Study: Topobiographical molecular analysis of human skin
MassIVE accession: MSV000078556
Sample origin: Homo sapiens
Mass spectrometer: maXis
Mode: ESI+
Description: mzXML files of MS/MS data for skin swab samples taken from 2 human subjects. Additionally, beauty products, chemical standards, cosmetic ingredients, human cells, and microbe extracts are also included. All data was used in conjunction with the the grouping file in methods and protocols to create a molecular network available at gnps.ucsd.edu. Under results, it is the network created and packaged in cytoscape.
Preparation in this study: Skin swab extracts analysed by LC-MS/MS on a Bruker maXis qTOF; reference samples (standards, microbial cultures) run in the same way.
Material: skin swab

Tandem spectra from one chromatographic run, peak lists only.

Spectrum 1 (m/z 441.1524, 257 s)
pico 441.1492 intens. 0.172 / pico 411.1464 intens. 0.301 / pico 405.1324 intens. 0.442 / pico 393.1355 intens. 0.339 / pico 353.1352 intens. 0.185 / pico 352.1290 intens. 1.000 / pico 340.1334 intens. 0.135 / pico 334.1183 intens. 0.179 / pico 322.1164 intens. 0.185 / pico 251.0972 intens. 0.191 / pico 237.0844 intens. 0.125 / pico 221.0800 intens. 0.204 / pico 217.0637 intens. 0.122 / pico 203.0697 intens. 0.172

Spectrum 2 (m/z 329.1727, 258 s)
pico 329.1691 intens. 0.102 / pico 294.1580 intens. 0.113 / pico 293.1530 intens. 0.430 / pico 291.1907 intens. 0.126 / pico 278.1279 intens. 0.150 / pico 265.1201 intens. 0.126 / pico 239.1610 intens. 0.115 / pico 237.0919 intens. 0.126 / pico 194.0773 intens. 0.102 / pico 152.0553 intens. 0.105 / pico 149.0588 intens. 1.000 / pico 130.0688 intens. 0.126 / pico 109.1004 intens. 0.094 / pico 105.0325 intens. 0.197

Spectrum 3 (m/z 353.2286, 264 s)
pico 353.2271 intens. 1.000 / pico 351.2118 intens. 0.552 / pico 313.3207 intens. 0.045 / pico 307.0584 intens. 0.042 / pico 291.1811 intens. 0.042 / pico 267.0982 intens. 0.042 / pico 266.8253 intens. 0.047 / pico 243.1703 intens. 0.045 / pico 237.2206 intens. 0.043 / pico 236.1378 intens. 0.047 / pico 173.1300 intens. 0.043 / pico 139.0784 intens. 0.052 / pico 108.9945 intens. 0.042 / pico 107.0789 intens. 0.042

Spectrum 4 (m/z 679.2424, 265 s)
pico 513.3032 intens. 0.060 / pico 461.8187 intens. 0.062 / pico 414.2553 intens. 0.059 / pico 367.2055 intens. 0.055 / pico 366.1402 intens. 0.210 / pico 365.1348 intens. 1.000 / pico 353.2279 intens. 0.114 / pico 352.2147 intens. 0.064 / pico 351.2117 intens. 0.228 / pico 338.1080 intens. 0.177 / pico 337.1054 intens. 0.464 / pico 247.1299 intens. 0.062 / pico 229.0732 intens. 0.078 / pico 209.0789 intens. 0.057

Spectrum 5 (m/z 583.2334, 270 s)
pico 583.2357 intens. 1.000 / pico 581.3621 intens. 0.106 / pico 581.3099 intens. 0.070 / pico 580.3520 intens. 0.098 / pico 523.2114 intens. 0.075 / pico 469.1022 intens. 0.070 / pico 442.2620 intens. 0.075 / pico 432.0737 intens. 0.083 / pico 279.1594 intens. 0.070 / pico 267.1559 intens. 0.122 / pico 261.1129 intens. 0.070 / pico 253.0755 intens. 0.067 / pico 224.1562 intens. 0.067 / pico 95.0524 intens. 0.065

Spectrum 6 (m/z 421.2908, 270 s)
pico 421.2917 intens. 1.000 / pico 419.2791 intens. 0.461 / pico 419.2437 intens. 0.220 / pico 388.2144 intens. 0.094 / pico 383.2516 intens. 0.106 / pico 290.1678 intens. 0.094 / pico 257.1910 intens. 0.098 / pico 223.1255 intens. 0.102 / pico 195.1342 intens. 0.098 / pico 183.0869 intens. 0.098 / pico 162.9615 intens. 0.094 / pico 153.0908 intens. 0.091 / pico 149.0225 intens. 0.126 / pico 118.0786 intens. 0.098

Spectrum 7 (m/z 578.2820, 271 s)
pico 441.2121 intens. 0.127 / pico 365.1362 intens. 0.250 / pico 339.1089 intens. 0.131 / pico 338.1088 intens. 0.246 / pico 337.1055 intens. 1.000 / pico 321.1643 intens. 0.139 / pico 267.1603 intens. 0.156 / pico 263.1141 intens. 0.123 / pico 261.1473 intens. 0.131 / pico 261.1075 intens. 0.426 / pico 233.0765 intens. 0.135 / pico 201.1286 intens. 0.148 / pico 163.1159 intens. 0.119 / pico 129.0710 intens. 0.115

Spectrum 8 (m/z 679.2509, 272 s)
pico 677.3917 intens. 0.049 / pico 565.9989 intens. 0.063 / pico 526.3401 intens. 0.083 / pico 367.1385 intens. 0.093 / pico 366.1342 intens. 0.209 / pico 365.1345 intens. 1.000 / pico 339.1084 intens. 0.069 / pico 338.1079 intens. 0.088 / pico 337.1038 intens. 0.601 / pico 295.1711 intens. 0.053 / pico 281.1829 intens. 0.053 / pico 247.1407 intens. 0.053 / pico 177.1029 intens. 0.056 / pico 163.0708 intens. 0.048

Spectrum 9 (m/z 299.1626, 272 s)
pico 288.1465 intens. 0.073 / pico 282.2140 intens. 0.068 / pico 265.1754 intens. 0.114 / pico 258.2586 intens. 0.082 / pico 257.2480 intens. 0.226 / pico 247.2022 intens. 0.103 / pico 229.1970 intens. 0.101 / pico 177.1611 intens. 0.068 / pico 137.1324 intens. 0.103 / pico 121.0963 intens. 0.087 / pico 109.0528 intens. 0.071 / pico 108.0534 intens. 0.182 / pico 107.0486 intens. 1.000 / pico 97.1044 intens. 0.065

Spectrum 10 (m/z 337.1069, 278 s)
pico 337.1044 intens. 1.000 / pico 335.2177 intens. 0.366 / pico 277.1104 intens. 0.025 / pico 259.8698 intens. 0.026 / pico 257.9791 intens. 0.035 / pico 256.0540 intens. 0.023 / pico 254.1012 intens. 0.032 / pico 245.0685 intens. 0.023 / pico 237.1014 intens. 0.026 / pico 181.1258 intens. 0.023 / pico 180.9519 intens. 0.026 / pico 165.0825 intens. 0.022 / pico 152.1134 intens. 0.025 / pico 136.0797 intens. 0.028

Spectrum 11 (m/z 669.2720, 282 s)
pico 669.2720 intens. 1.000 / pico 667.2966 intens. 0.103 / pico 544.3063 intens. 0.110 / pico 456.9272 intens. 0.100 / pico 429.1938 intens. 0.131 / pico 365.1322 intens. 0.162 / pico 263.1233 intens. 0.131 / pico 227.1423 intens. 0.166 / pico 208.0810 intens. 0.103 / pico 195.1036 intens. 0.114 / pico 169.0973 intens. 0.310 / pico 169.0656 intens. 0.124 / pico 142.0790 intens. 0.097 / pico 141.0672 intens. 0.145

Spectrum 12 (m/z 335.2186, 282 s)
pico 335.2184 intens. 1.000 / pico 333.2002 intens. 0.265 / pico 317.2896 intens. 0.128 / pico 316.2856 intens. 0.204 / pico 296.1370 intens. 0.232 / pico 295.1337 intens. 0.175 / pico 280.2377 intens. 0.128 / pico 270.0960 intens. 0.128 / pico 249.1217 intens. 0.123 / pico 231.0787 intens. 0.123 / pico 191.1005 intens. 0.185 / pico 150.0613 intens. 0.237 / pico 149.0588 intens. 0.261 / pico 105.0310 intens. 0.204
